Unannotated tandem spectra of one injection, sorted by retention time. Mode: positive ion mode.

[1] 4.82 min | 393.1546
m/z (Th): 157.1017,185.0963,197.1326,199.1115,213.1270,227.1074,237.1280,241.1226,255.1006,255.1381,265.1229,269.1173,283.1325,285.1483,287.1278,301.1433,311.1277,311.1646,313.1432,315.1225,329.1386,329.1761,347.1504,357.1335,357.1718,375.1434,375.1900,393.1543
int: 11.2,12.4,13.2,11.4,12.6,13.1,11.5,17.3,11.6,16.2,11.9,18.0,22.5,11.6,19.2,24.0,23.3,12.1,12.0,13.1,43.0,15.0,33.4,28.0,20.2,49.0,12.4,100.0

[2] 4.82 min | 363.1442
m/z (Th): 157.1012,171.1170,173.0964,183.1171,197.1327,199.1120,201.0910,211.1115,213.1277,215.1073,225.1285,229.1227,239.1071,243.1378,253.1226,255.1378,257.1177,271.1332,281.1175,285.1125,299.1281,299.1643,317.1395,327.1232,327.1604,345.1348,345.1723,363.1440
int: 12.9,16.4,16.6,12.6,14.9,13.1,13.5,16.9,15.4,15.4,14.9,16.2,14.5,16.7,20.8,13.4,20.2,28.9,18.6,14.1,39.2,22.3,36.9,27.1,21.5,49.0,26.0,100.0

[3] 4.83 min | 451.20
m/z (Th): 123.0804,161.0964,163.0753,173.0967,185.0965,227.1069,241.1225,253.1225,267.1378,281.1533,299.1274,313.1432,323.1276,325.1435,341.1388,341.1760,345.1338,351.1605,359.1494,369.1300,369.1735,387.1403,387.1909,405.1543,415.1322,415.1801,433.1434,447.3482
int: 34.3,35.8,33.2,41.5,34.7,35.0,50.6,33.6,35.9,40.4,39.0,34.7,47.4,34.1,58.8,33.7,33.4,36.7,52.6,64.1,55.2,91.7,49.6,51.3,79.7,46.8,100.0,32.3

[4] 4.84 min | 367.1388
m/z (Th): 171.1171,173.0964,187.1119,199.1122,201.0912,213.1281,215.1074,229.1226,231.1381,243.1017,243.1383,257.1176,257.1542,259.1328,261.1117,275.1285,285.1122,285.1483,289.1436,303.1229,303.1592,313.1430,321.1338,331.1175,331.1544,349.1287,349.1666,367.1379
int: 28.9,30.2,29.7,30.9,26.8,26.9,38.6,42.9,26.4,32.3,33.6,56.8,27.3,29.9,34.2,42.7,48.1,40.8,26.4,90.2,53.4,31.0,68.7,52.0,54.1,88.2,54.0,100.0

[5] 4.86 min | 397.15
m/z (Th): 171.1166,173.0962,213.1278,215.1073,227.1075,231.1007,241.1221,243.1388,245.1171,259.1334,269.1174,271.1331,273.1123,287.1276,297.1120,305.1385,315.1224,315.1589,319.1176,333.1333,333.1702,343.1223,343.1532,351.1454,361.1281,361.1655,379.1358,379.1770
int: 32.1,35.3,32.4,35.8,31.9,33.8,44.3,33.1,37.4,46.0,46.0,32.7,37.4,68.9,33.8,48.6,81.0,58.5,35.2,97.1,39.6,34.5,40.7,57.9,66.3,58.2,100.0,33.2

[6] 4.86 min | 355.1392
m/z (Th): 119.0857,159.1170,161.0962,173.0963,175.1123,185.0969,187.1120,189.0914,199.1120,201.1279,203.1068,217.1233,231.1025,231.1382,245.1174,249.1108,263.1259,273.1122,273.1444,291.1226,291.1588,301.1063,301.1427,309.1334,319.1177,319.1544,337.1286,337.1644
int: 30.4,32.4,31.3,36.2,31.2,30.9,33.9,29.9,29.5,31.3,45.8,47.9,44.6,39.3,61.6,29.0,38.8,61.3,38.1,100.0,49.7,30.6,33.1,48.6,74.4,48.4,77.4,29.8

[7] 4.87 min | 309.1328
m/z (Th): 119.0856,133.1012,145.1016,157.1015,159.1170,161.0966,171.1170,173.0961,173.1328,175.1119,185.0963,187.1121,189.0918,189.1275,199.1121,201.1276,203.1070,217.1228,227.1071,231.1022,245.1172,245.1537,263.1286,273.1128,273.1491,291.1235,291.1608,309.1344
int: 35.2,27.0,31.1,35.3,33.7,32.5,42.7,28.1,36.2,43.9,26.5,26.0,33.8,27.9,37.6,29.5,68.0,67.2,39.0,25.9,90.2,25.1,67.3,53.5,29.2,88.2,30.5,100.0

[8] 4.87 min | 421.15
m/z (Th): 159.0807,211.1119,225.1279,239.1437,241.1225,265.1594,267.1382,283.1332,287.1282,295.1328,297.1487,311.1275,311.1632,313.1433,315.1563,329.1389,339.1281,339.1562,357.1340,357.1716,367.1551,375.1418,375.1830,385.1234,385.1677,403.1314,403.1877,421.1489
int: 11.6,13.5,13.0,12.0,11.4,11.4,13.3,18.2,12.4,11.5,15.1,22.3,15.9,11.5,11.4,18.5,19.4,19.7,27.6,28.8,12.7,24.5,11.8,20.5,22.3,35.1,24.1,100.0

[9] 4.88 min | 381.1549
m/z (Th): 171.1171,173.0960,183.1167,185.1326,187.1122,211.1128,215.1077,225.1284,229.1229,231.1379,243.1382,253.1222,255.1385,257.1179,271.1328,273.1483,275.1276,289.1432,299.1275,299.1633,303.1230,317.1384,327.1224,335.1496,345.1337,345.1703,363.1444,381.1541
int: 22.5,20.7,25.5,33.2,25.0,21.5,22.3,23.1,35.5,20.9,29.0,27.0,28.5,33.2,61.6,23.2,28.5,42.2,64.5,25.9,26.0,84.2,25.6,52.7,62.9,30.1,85.8,100.0

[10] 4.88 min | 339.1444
m/z (Th): 111.0806,119.0857,133.1010,139.0503,145.1013,159.1169,171.1168,173.0966,173.1328,175.1123,187.1119,191.1070,201.1277,205.1230,215.1069,229.1227,231.1384,233.1175,247.1328,257.1175,261.1125,275.1278,279.1234,293.1384,303.1227,303.1587,321.1338,339.1437
int: 73.5,25.5,30.0,38.0,27.1,33.8,29.7,28.1,26.0,25.9,44.6,27.9,27.2,25.2,36.9,60.6,30.9,35.3,41.1,55.5,25.4,100.0,24.7,59.7,57.2,30.4,84.5,88.0

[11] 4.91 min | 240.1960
m/z (Th): 86.0602,87.0443,95.0857,98.0602,102.0552,104.0707,107.0855,109.1014,112.1123,116.0708,170.1178,172.1334,194.1185,222.1138,222.1494,240.1961
int: 11.1,22.2,2.3,5.5,2.8,86.3,1.9,2.5,2.3,7.3,9.8,45.2,2.3,2.3,2.5,100.0

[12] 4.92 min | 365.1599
m/z (Th): 157.1014,171.1169,173.0963,187.1118,199.1116,201.0911,213.1282,227.1074,227.1436,229.1222,241.1227,245.1179,255.1385,257.1532,259.1333,273.1126,273.1488,283.1327,287.1276,301.1071,301.1434,311.1284,319.1179,319.1550,329.1391,347.1133,347.1505,365.1613
int: 26.6,30.8,23.2,19.2,26.0,18.8,26.3,27.4,22.3,24.8,39.9,25.2,48.1,20.3,29.3,26.8,33.4,45.7,24.1,33.7,88.9,21.4,25.8,46.9,61.8,31.1,81.4,100.0

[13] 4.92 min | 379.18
m/z (Th): 89.0598,133.0862,171.1173,183.1171,185.0719,215.1070,227.1076,231.0768,241.1225,243.1378,245.1173,255.1380,269.1174,269.1516,271.1333,287.1280,297.1122,297.1483,301.1439,315.1226,315.1589,333.1340,333.1710,343.1175,343.1552,361.1284,361.1664,379.1775
int: 67.1,44.6,29.2,32.2,46.1,31.6,40.5,90.3,47.0,30.0,31.8,44.6,43.8,35.8,34.4,56.0,39.1,54.8,32.3,77.5,77.3,58.4,30.4,36.0,64.4,91.2,83.1,100.0

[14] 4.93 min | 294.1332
m/z (Th): 83.0485,93.0693,111.0441,122.0965,138.0916,139.0392,150.0916,162.0908,188.1065,190.0864,202.1221,204.1022,220.0975,230.1178,232.0972,248.1280,249.1246,258.1126,276.1231,276.1573,294.1338
int: 3.6,2.2,3.4,2.3,13.1,8.1,59.3,2.2,2.9,16.3,9.0,10.3,3.4,13.1,2.9,10.4,3.7,54.4,94.1,3.7,100.0

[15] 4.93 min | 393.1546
m/z (Th): 145.1011,157.1016,171.1169,173.0960,199.1119,215.1068,227.1079,229.1220,239.1429,241.1226,255.1383,269.1172,283.1325,285.1483,287.1282,301.1438,311.1273,311.1645,315.1223,329.1385,329.1750,339.1231,347.1501,357.1335,357.1712,375.1451,375.1839,393.1543
int: 11.8,11.5,12.7,12.9,13.5,13.4,13.3,13.1,11.5,22.4,17.1,19.7,32.1,14.3,18.4,26.0,27.1,16.0,13.7,48.4,19.8,13.2,35.5,33.1,16.4,49.3,16.4,100.0

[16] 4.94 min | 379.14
m/z (Th): 173.0966,213.1283,225.1279,227.1082,231.0767,241.1231,243.1378,255.1379,259.1322,269.1177,269.1537,273.1152,273.1459,287.1280,287.1643,297.1119,297.1485,301.1436,315.1227,315.1593,325.1436,333.1341,333.1711,343.1181,343.1556,361.1285,361.1664,379.1375
int: 17.0,15.9,16.7,18.8,31.7,22.9,17.5,22.9,15.8,24.6,24.8,19.6,20.3,25.3,17.2,19.2,29.6,19.0,40.4,44.3,17.6,32.7,21.7,22.9,38.1,41.8,50.8,100.0

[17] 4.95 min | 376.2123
m/z (Th): 85.0651,93.0699,97.1015,107.0857,109.0649,119.0858,125.0964,127.0757,153.0914,188.1077,206.1179,280.1702,298.1805,313.1274,314.2121,316.1908,330.1380,330.1732,330.2083,332.2225,340.1920,341.1253,358.1312,358.1701,358.2029,359.1338,376.2126
int: 0.5,1.2,0.5,3.0,0.8,0.6,1.7,0.8,2.5,0.6,16.7,0.5,2.6,0.7,0.5,2.2,0.9,0.5,0.5,4.4,1.6,0.6,0.7,0.8,11.1,1.3,100.0

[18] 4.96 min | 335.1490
m/z (Th): 145.1012,157.1014,159.1174,171.1169,173.0964,183.1166,187.1119,197.1325,199.1123,201.0911,201.1277,211.1122,215.1075,225.1280,229.1223,243.1016,243.1386,253.1222,261.1485,271.1331,271.1687,275.1285,289.1440,299.1282,317.1038,317.1396,317.1771,335.1503
int: 24.4,25.1,24.6,23.8,26.3,20.9,25.6,20.3,20.9,20.4,34.0,21.8,23.4,26.5,43.5,21.1,45.4,24.1,28.4,56.1,21.1,18.9,56.9,33.7,23.4,73.2,21.3,100.0

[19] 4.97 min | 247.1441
m/z (Th): 148.1122,159.1168,160.1123,173.0838,174.0916,174.1279,176.1072,184.1124,187.1120,188.1071,200.0947,201.0768,202.1228,204.1387,212.1072,218.1053,229.1364,230.1179,247.1445
int: 3.3,3.2,2.1,2.4,15.5,9.9,4.2,2.9,2.0,3.0,4.4,2.8,100.0,3.0,8.8,3.1,3.4,30.0,65.7

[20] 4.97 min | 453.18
m/z (Th): 83.0494,161.0965,173.0966,175.0756,177.0912,203.1068,227.1068,255.1395,273.1123,283.1322,297.1479,307.1322,311.1276,315.1228,325.1431,327.1595,329.1381,343.1546,353.1383,353.1756,371.1494,389.1610,399.1397,407.1709,417.1524,435.1655,447.3485,453.1780
int: 38.8,30.8,32.0,33.2,35.4,31.0,30.8,37.8,31.5,37.1,48.9,32.6,35.2,34.5,52.3,33.3,45.9,54.2,45.1,31.5,82.8,85.1,51.6,33.7,72.5,100.0,42.2,98.5

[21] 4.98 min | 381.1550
m/z (Th): 157.1013,171.1166,173.0958,187.1120,201.0910,215.1071,225.1281,227.1437,229.1221,239.1082,243.1376,253.1229,257.1173,271.1330,273.1489,275.1278,289.1437,299.1277,299.1638,303.1230,317.1388,327.1223,335.1495,345.1343,345.1712,363.1449,363.1829,381.1546
int: 26.7,34.4,25.7,30.7,26.5,31.5,26.8,26.1,45.6,26.0,37.9,34.4,48.2,62.9,27.1,33.7,44.5,69.8,35.9,31.7,100.0,28.8,58.0,67.2,37.5,96.6,29.4,98.9

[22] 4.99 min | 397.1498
m/z (Th): 119.0855,173.0966,187.1122,203.1063,215.1078,229.1225,241.1228,243.1385,245.1164,259.1333,269.1183,269.1508,271.1330,273.1133,287.1276,287.1636,291.1223,305.1379,315.1219,315.1586,333.1328,333.1701,343.1548,351.1440,361.1276,361.1659,379.1354,379.1837
int: 37.0,35.7,39.1,36.3,42.7,46.5,40.3,35.1,40.2,37.5,52.9,35.3,42.9,44.7,84.0,42.3,35.6,62.6,84.3,75.9,99.3,67.7,50.1,69.9,82.2,63.6,100.0,54.5

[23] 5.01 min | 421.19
m/z (Th): 123.0805,159.0809,185.0963,215.1074,253.1219,255.1388,267.1383,269.1187,283.1322,293.1534,295.1328,297.1123,297.1485,301.1437,311.1273,311.1639,315.1219,325.1439,329.1390,339.1229,339.1600,357.1336,357.1715,375.1420,385.1684,403.1402,403.1784,421.1907
int: 24.8,23.2,23.7,25.2,23.2,26.7,27.3,27.3,27.2,24.6,26.0,23.2,33.6,24.6,48.8,39.3,28.7,23.6,32.9,37.1,50.3,54.4,54.6,48.6,70.4,80.4,67.2,100.0

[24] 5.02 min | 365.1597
m/z (Th): 157.1013,159.1172,161.0966,171.1174,173.0960,199.1121,203.1071,213.1276,227.1080,229.1227,241.1229,245.1173,255.1382,257.1543,259.1331,273.1129,273.1487,283.1328,287.1281,301.1076,301.1433,311.1275,319.1178,319.1546,329.1386,347.1124,347.1502,365.1611
int: 25.5,22.9,24.4,27.0,21.6,22.9,25.3,32.8,27.1,23.7,34.6,23.5,40.1,23.0,37.8,24.5,40.3,49.8,21.4,22.7,100.0,25.6,22.9,55.5,65.8,32.9,85.8,99.6

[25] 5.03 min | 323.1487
m/z (Th): 119.0857,133.1012,145.1013,157.1013,159.1169,161.0964,171.1171,173.0965,175.1118,187.1114,189.0912,189.1277,199.1123,203.1071,213.1273,217.1223,231.1019,231.1380,241.1231,259.1328,277.1073,277.1440,287.1282,287.1641,305.1019,305.1386,305.1751,323.1495
int: 25.8,27.2,34.6,33.1,29.2,25.9,42.6,32.7,25.9,29.9,34.7,26.3,30.1,36.5,32.7,45.1,26.0,60.4,35.9,81.4,39.2,63.5,51.1,26.8,32.9,87.0,33.5,100.0

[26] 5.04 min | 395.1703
m/z (Th): 157.1015,183.1166,187.1121,199.1117,211.1125,215.1073,229.1220,243.1013,243.1384,257.1175,267.1385,271.1329,285.1120,285.1486,295.1322,303.1226,303.1590,313.1432,317.1391,331.1176,331.1544,341.1390,349.1277,349.1672,359.1496,377.1222,377.1606,395.1700
int: 29.0,29.0,28.1,34.2,28.8,31.3,32.3,31.0,41.6,30.6,30.2,48.0,35.7,62.7,30.4,29.4,39.2,72.8,32.2,47.5,93.2,40.4,45.4,36.4,81.6,36.3,100.0,97.9

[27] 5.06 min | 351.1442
m/z (Th): 145.1018,157.1014,161.0963,171.1171,185.1326,187.1121,197.1330,199.1120,203.1071,213.1280,217.1229,227.1071,231.1378,241.1226,243.1382,245.1171,259.1332,269.1176,269.1538,273.1124,287.1278,287.1641,305.1382,315.1226,315.1593,333.1339,333.1712,351.1441
int: 20.8,23.6,19.6,26.4,18.8,19.3,18.4,23.5,19.1,19.9,23.9,25.3,20.6,31.9,24.1,29.0,45.1,29.9,24.6,19.3,68.8,29.8,59.2,34.9,30.2,74.8,28.6,100.0

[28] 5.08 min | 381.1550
m/z (Th): 157.1015,171.1168,173.0967,183.1167,199.1121,203.1067,215.1065,225.1279,229.1226,243.1382,253.1224,257.1174,271.1331,273.1486,275.1277,281.1171,289.1437,299.1277,299.1638,303.1230,317.1389,327.1230,335.1483,345.1342,345.1707,363.1447,363.1826,381.1544
int: 26.5,33.0,25.2,26.0,23.8,25.7,25.8,26.8,42.7,40.5,31.9,34.2,62.1,28.8,34.4,23.4,46.2,73.1,31.1,30.0,100.0,30.0,55.1,61.5,28.1,88.6,29.4,86.7

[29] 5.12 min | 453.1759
m/z (Th): 93.0698,109.0648,123.0807,151.0755,159.0808,161.0963,163.0758,171.1174,173.0961,189.0912,211.1121,283.1332,297.1486,311.1273,325.1431,327.1594,329.1381,343.1550,353.1381,371.1490,371.1874,389.1607,399.1393,407.1706,417.1513,435.1641,447.3461,453.1700
int: 31.4,30.3,25.8,25.7,25.0,25.4,27.2,27.7,25.4,25.4,26.4,38.1,33.8,30.1,41.6,29.3,36.8,39.7,27.4,75.7,28.1,73.3,35.9,26.6,65.1,61.0,41.6,100.0

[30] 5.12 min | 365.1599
m/z (Th): 157.1014,159.1174,171.1169,173.0965,185.0964,187.1118,199.1120,203.1071,213.1281,217.1226,227.1434,241.1228,255.1379,259.1328,273.1124,273.1490,283.1325,287.1277,301.1075,301.1433,305.1391,311.1273,319.1551,329.1386,329.1762,347.1123,347.1504,365.1606
int: 25.1,22.0,25.0,22.9,21.2,21.4,23.0,21.8,24.4,22.0,27.2,31.9,41.6,30.3,23.7,36.0,46.1,28.5,21.8,86.4,22.2,21.4,46.8,67.1,24.4,24.2,82.8,100.0

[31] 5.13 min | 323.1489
m/z (Th): 119.0858,145.1012,157.1015,159.1173,161.0966,171.1170,173.0962,173.1327,175.1121,189.0910,189.1279,199.1118,203.1064,213.1278,215.1426,217.1225,231.1386,241.1225,245.1177,259.0985,259.1331,277.1075,277.1440,287.1281,287.1639,305.1386,305.1747,323.1500
int: 26.7,31.3,34.8,37.0,31.0,34.3,33.0,29.4,35.7,32.2,31.9,38.5,45.5,39.8,28.5,52.2,55.7,31.8,33.1,27.3,94.7,28.7,72.6,52.6,34.2,100.0,43.1,99.3

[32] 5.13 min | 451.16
m/z (Th): 107.0855,109.0651,135.0807,157.1015,159.0808,163.0757,253.1233,281.1538,295.1333,309.1482,313.1423,323.1274,323.1644,341.1445,341.1724,343.1552,351.1612,359.1494,369.1331,369.1698,387.1381,387.1882,397.1667,405.1508,415.1268,415.1818,433.1398,433.1924
int: 44.4,57.2,44.0,45.9,47.6,42.6,42.4,51.4,47.9,51.6,50.3,50.7,43.0,58.8,61.8,40.5,56.8,59.5,75.0,68.1,89.9,87.2,53.6,52.3,54.5,74.2,100.0,67.0

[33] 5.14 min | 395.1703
m/z (Th): 173.0965,211.1127,215.1072,229.1222,243.1381,257.1168,257.1530,267.1380,269.1537,271.1331,285.1122,285.1483,289.1436,295.1329,299.1277,303.1224,303.1587,313.1432,317.1394,331.1175,331.1544,341.1391,349.1283,349.1662,359.1498,377.1218,377.1609,395.1706
int: 28.7,25.1,32.0,28.1,32.8,29.2,25.9,31.1,26.4,42.9,28.9,57.3,37.0,30.4,25.1,29.2,41.0,75.2,37.8,35.8,88.6,41.5,31.0,49.2,88.1,33.9,96.6,100.0

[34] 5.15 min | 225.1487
m/z (Th): 81.0701,85.0286,95.0856,99.0442,107.0856,109.0649,109.1013,121.1013,123.0809,123.1169,124.0760,125.0962,139.1119,149.0962,151.0756,165.1276,167.1069,179.1069,182.1181,183.1381,207.1025,207.1382,225.1487
int: 3.5,100.0,2.9,5.2,8.3,3.6,2.8,8.0,3.2,59.8,3.0,6.0,4.6,5.5,10.5,2.2,7.9,3.1,2.0,3.7,2.1,90.7,24.2

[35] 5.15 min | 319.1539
m/z (Th): 119.0859,143.0858,145.1014,157.1015,159.1171,161.0960,171.1170,173.0960,185.1329,199.1123,213.1275,227.1074,227.1436,231.1371,240.0893,241.1226,245.1537,255.1024,255.1377,259.1318,273.1145,273.1489,283.1336,287.1400,301.1136,301.1440,301.1802,319.1562
int: 13.1,12.8,13.8,24.8,13.0,13.2,20.5,13.3,17.2,16.0,26.5,21.3,29.1,13.3,13.2,14.9,21.8,12.1,39.0,23.4,25.1,58.5,18.9,17.8,24.5,51.3,13.8,100.0

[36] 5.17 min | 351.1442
m/z (Th): 119.0856,145.1015,157.1014,171.1170,173.0963,187.1117,199.1123,201.1273,203.1070,213.1277,217.1226,227.1069,231.1387,241.1227,243.1384,245.1170,259.1332,269.1174,269.1534,287.1277,287.1642,291.1235,305.1383,315.1227,315.1588,333.1331,333.1708,351.1436
int: 18.0,19.9,25.0,20.5,21.6,19.6,23.9,18.1,21.9,22.5,27.8,23.4,19.5,35.5,20.1,25.4,35.5,31.3,23.7,64.6,33.4,19.1,54.4,38.6,34.0,62.7,37.9,100.0

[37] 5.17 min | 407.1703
m/z (Th): 135.0806,173.0969,185.0968,187.1123,225.1273,227.1079,237.1287,241.1217,255.1385,269.1172,269.1551,279.1377,283.1330,297.1481,301.1432,315.1588,325.1438,329.1394,343.1183,343.1546,353.1382,361.1245,361.1667,371.1500,371.1912,389.1209,389.1609,407.1699
int: 13.2,14.0,13.3,13.4,15.0,16.9,14.5,18.0,23.2,14.8,13.8,14.7,21.1,28.1,17.1,27.9,30.7,15.4,13.7,48.6,14.4,16.2,29.3,31.1,14.4,18.9,50.3,100.0

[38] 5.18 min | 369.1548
m/z (Th): 119.0854,133.1013,159.1172,171.1170,187.1119,199.1120,201.1276,203.1065,213.1278,217.1223,231.1381,241.1232,243.1388,245.1174,259.1331,269.1169,273.1122,277.1437,287.1277,287.1634,291.1228,305.1378,315.1223,315.1586,323.1497,333.1331,333.1714,351.1447
int: 24.4,25.6,27.4,27.3,26.6,28.5,24.8,25.0,31.2,39.1,37.2,41.0,27.9,49.0,63.1,24.3,25.8,39.1,82.1,26.2,31.2,100.0,42.2,26.0,40.5,78.2,25.1,78.9

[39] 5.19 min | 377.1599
m/z (Th): 107.0858,157.1016,169.1009,173.0965,199.1120,203.1067,211.1126,215.1065,225.1279,227.1069,243.1376,253.1221,257.1171,257.1538,267.1382,269.1533,271.1328,285.1485,295.1328,295.1689,299.1281,313.1431,331.1548,341.1390,359.1118,359.1496,359.1875,377.1600
int: 10.3,9.5,9.6,11.1,10.3,9.6,10.1,9.8,11.4,9.7,9.7,13.3,11.9,10.4,18.8,10.0,16.5,20.0,15.5,10.6,12.5,40.6,27.6,21.4,11.7,37.7,13.8,100.0

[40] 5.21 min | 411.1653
m/z (Th): 81.0337,123.0807,127.0391,153.0551,177.0049,187.1121,201.0911,203.1073,217.1223,229.1218,241.1227,255.1384,259.1337,283.1328,285.1487,287.1286,301.1432,311.1271,319.1546,329.1384,329.1749,347.1499,357.1315,365.1610,375.1422,375.1905,393.1540,411.1630
int: 38.0,30.4,38.2,33.4,77.4,29.7,34.3,32.6,32.1,35.4,41.4,44.7,37.2,41.6,34.9,40.9,59.5,33.2,42.8,91.8,35.6,94.5,40.2,45.8,92.2,35.3,100.0,86.7

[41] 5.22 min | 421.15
m/z (Th): 107.0857,123.0806,159.0808,211.1127,225.1285,241.1226,255.1380,269.1179,283.1328,293.1531,297.1479,311.1279,311.1639,315.1591,329.1394,339.1231,339.1597,343.1549,357.1334,357.1708,367.1543,375.1395,375.1864,385.1199,385.1669,403.1382,403.1828,421.1473
int: 11.7,11.6,13.5,11.4,11.8,13.9,12.5,13.1,12.9,12.1,15.7,16.3,21.8,12.2,16.0,13.6,26.1,13.8,22.1,22.8,12.9,20.5,13.0,13.5,25.9,30.4,35.8,100.0

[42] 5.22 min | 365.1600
m/z (Th): 157.1013,171.1171,173.0963,213.1279,215.1071,217.1219,227.1076,227.1435,231.1376,241.1223,245.1169,255.1379,257.1534,259.1329,273.1486,283.1329,287.1274,301.1073,301.1432,305.1379,311.1272,319.1180,319.1545,329.1386,329.1753,347.1128,347.1498,365.1602
int: 22.9,22.2,25.2,27.2,23.0,21.2,22.7,21.6,20.8,33.5,21.5,45.3,21.2,30.7,41.5,42.5,23.9,21.3,80.9,23.5,27.9,24.8,58.7,51.7,25.0,21.4,83.3,100.0

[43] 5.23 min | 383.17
m/z (Th): 83.0492,159.1170,161.0967,187.1120,203.1073,229.1233,231.1378,241.1226,245.1168,255.1387,259.1331,265.2276,273.1123,273.1485,283.1328,283.2378,287.1283,291.1583,301.1430,305.1383,319.1180,319.1544,329.1389,337.1665,347.1121,347.1498,365.1226,365.1607
int: 28.6,30.8,34.6,36.7,34.4,31.8,40.9,37.2,38.0,43.2,53.4,70.6,33.2,69.8,45.9,30.2,33.4,30.1,100.0,36.2,46.7,88.8,51.7,33.8,30.9,93.6,45.7,91.2

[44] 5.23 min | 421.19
m/z (Th): 107.0854,173.0964,209.1330,211.1127,225.1278,241.1228,253.1226,269.1199,269.1535,283.1324,297.1481,311.1268,311.1637,313.1429,315.1590,329.1388,339.1228,339.1600,343.1554,357.1327,357.1728,375.1401,375.1879,385.1276,385.1685,403.1296,403.1838,421.1900
int: 18.2,20.0,18.9,18.1,17.7,27.0,17.9,17.8,19.1,18.3,21.6,26.6,39.2,19.6,24.3,18.5,24.2,37.5,21.4,33.9,43.7,30.5,25.7,24.1,45.4,50.5,52.5,100.0

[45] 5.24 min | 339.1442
m/z (Th): 109.0653,119.0856,145.1013,159.1169,171.1170,173.0961,177.0914,187.1121,191.1065,205.1228,215.1070,217.1223,229.1226,231.1382,233.1176,247.1333,257.1174,257.1540,261.1122,275.1277,275.1637,279.1216,293.1379,303.1226,303.1585,321.1335,321.1701,339.1417
int: 27.5,27.0,26.6,42.8,29.3,27.1,27.9,41.1,28.2,33.1,46.4,25.2,56.3,27.5,39.8,51.6,53.1,31.1,28.0,100.0,35.3,25.4,71.4,57.1,44.9,83.5,42.0,78.2

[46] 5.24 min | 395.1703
m/z (Th): 109.0653,157.1017,173.0965,189.0909,215.1077,225.1284,229.1222,243.1386,253.1230,257.1173,257.1544,267.1376,271.1333,285.1485,295.1325,303.1231,303.1593,313.1431,317.1389,331.1178,331.1544,341.1388,349.1278,349.1667,359.1496,377.1219,377.1609,395.1701
int: 25.9,27.0,28.2,25.6,30.5,28.8,27.5,36.2,26.5,27.5,28.5,26.5,41.0,59.5,34.0,26.5,36.7,66.4,26.9,28.8,100.0,38.7,33.2,37.3,74.7,32.2,96.0,84.2

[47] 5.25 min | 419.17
m/z (Th): 83.0494,107.0856,109.0651,131.0857,135.0805,157.1013,185.0965,199.1119,223.1126,251.1428,267.1377,281.1534,295.1322,309.1479,313.1434,327.1591,337.1435,341.1378,355.1543,357.1686,359.1498,373.1667,383.1466,383.1884,401.1196,401.1589,401.2008,419.1705
int: 7.2,7.8,7.0,7.2,6.7,7.9,6.9,7.2,7.6,6.8,10.9,10.5,9.8,13.1,12.4,10.8,15.9,9.2,22.8,7.5,6.7,15.3,13.9,7.2,7.0,29.6,8.8,100.0

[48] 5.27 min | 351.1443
m/z (Th): 145.1014,157.1014,161.0964,171.1166,173.0963,185.1321,199.1118,201.1274,203.1067,213.1272,217.1224,227.1065,229.1222,231.1378,241.1222,243.1380,245.1169,259.1327,269.1172,269.1532,287.1276,287.1634,305.1381,315.1218,315.1590,333.1332,333.1700,351.1427
int: 11.8,11.3,11.4,13.4,12.4,10.2,15.3,11.2,11.6,14.9,13.0,13.2,10.9,12.6,20.2,14.2,18.5,24.1,18.3,14.4,38.4,16.2,28.7,20.4,22.9,39.6,25.4,100.0

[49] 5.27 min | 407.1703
m/z (Th): 107.0855,159.0804,171.1171,173.0960,189.0914,199.1121,227.1076,241.1226,255.1389,269.1199,269.1525,279.1378,283.1326,287.1276,297.1481,301.1424,315.1227,315.1589,325.1436,329.1391,343.1548,343.1913,347.1491,353.1386,361.1653,371.1494,389.1600,407.1699
int: 12.4,12.0,17.5,11.7,11.1,13.8,12.2,16.2,17.0,11.5,15.7,12.7,16.5,12.3,34.6,14.0,14.1,24.2,29.1,13.5,42.1,12.5,11.8,14.6,24.2,29.6,49.6,100.0

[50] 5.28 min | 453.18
m/z (Th): 107.0857,109.0650,121.1014,135.0806,173.0964,187.1114,211.1124,225.1280,239.1434,255.1377,267.1389,283.1334,297.1484,311.1272,313.1435,325.1433,343.1543,353.1394,353.1758,361.1653,371.1463,371.1866,389.1605,399.1375,417.1487,417.1950,435.1604,447.3447
int: 55.0,42.5,41.8,44.0,40.9,55.7,41.1,46.4,40.8,38.9,41.2,43.6,44.7,40.3,38.6,51.2,57.9,55.4,38.5,46.2,100.0,39.4,94.5,49.0,92.5,39.5,93.6,55.9

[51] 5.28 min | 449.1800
m/z (Th): 93.0701,107.0857,109.0650,119.0858,145.1016,157.1016,173.0963,199.1119,253.1232,267.1388,269.1174,279.1381,295.1684,297.1490,311.1274,321.1488,325.1437,339.1597,343.1548,351.2872,357.1708,367.1544,385.1647,395.1487,403.1801,413.1575,431.1692,447.3465
int: 26.2,26.2,27.0,23.0,24.7,25.3,26.1,22.3,23.9,24.9,25.1,23.2,23.5,29.2,23.1,31.5,24.4,42.5,30.9,35.5,29.6,58.2,70.6,27.3,33.2,55.8,100.0,24.1

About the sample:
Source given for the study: environmental samples
Mass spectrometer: Q Exactive
Method: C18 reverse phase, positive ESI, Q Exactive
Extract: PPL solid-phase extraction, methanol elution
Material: seawater dissolved organic matter
Data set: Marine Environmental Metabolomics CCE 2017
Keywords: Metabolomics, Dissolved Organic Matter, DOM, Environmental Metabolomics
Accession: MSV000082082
